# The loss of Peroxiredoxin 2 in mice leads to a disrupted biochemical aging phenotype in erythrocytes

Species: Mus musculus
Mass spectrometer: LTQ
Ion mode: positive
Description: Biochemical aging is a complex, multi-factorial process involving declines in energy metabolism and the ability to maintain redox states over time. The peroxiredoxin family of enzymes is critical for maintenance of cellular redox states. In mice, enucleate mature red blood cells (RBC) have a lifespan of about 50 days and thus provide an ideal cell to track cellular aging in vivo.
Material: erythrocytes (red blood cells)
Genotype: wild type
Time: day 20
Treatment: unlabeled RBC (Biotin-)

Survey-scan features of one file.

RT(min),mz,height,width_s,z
5.41,352.0,1.9e5,2,-
5.41,472.1,7.2e5,1,1
5.41,489.2,1.0e5,7,1
5.42,782.5,5.1e5,4,1
5.42,380.2,2.2e5,1,-
5.42,804.5,2.0e5,6,-
5.42,453.6,1.3e5,4,-
5.43,526.1,9.5e5,2,1
5.43,805.5,1.8e5,5,1
5.43,812.5,1.7e5,9,-
5.43,548.3,1.7e5,3,1
5.43,430.4,1.2e5,7,-
5.43,302.1,8.6e4,2,-
5.44,502.1,2.3e6,2,1
5.44,524.3,3.8e5,2,-
5.44,470.2,3.6e5,2,1
5.44,544.3,3.4e5,2,1
5.44,525.5,2.2e5,3,-
5.44,475.5,1.1e5,3,-
5.44,520.2,4.5e5,2,1
5.45,426.1,4.2e5,3,1
5.45,811.5,1.9e5,6,-
5.45,478.1,1.5e5,2,-
5.45,766.5,1.3e5,2,1
5.45,542.3,1.1e5,3,-
5.45,810.4,1.1e5,3,-
5.45,444.1,9.6e4,3,-
5.46,722.5,1.9e5,2,1
5.46,678.4,1.6e5,2,-
5.46,814.6,9.8e4,2,1
5.46,414.2,8.0e5,2,1
5.46,590.4,2.8e5,2,1
5.46,634.4,2.3e5,2,1
5.46,530.2,1.5e5,2,1
5.46,431.4,1.4e5,3,-
5.46,826.7,1.1e5,2,-
5.46,595.5,1.1e5,2,1
5.46,639.5,1.0e5,2,1
5.47,458.2,7.1e5,1,1
5.47,463.4,4.3e5,2,1
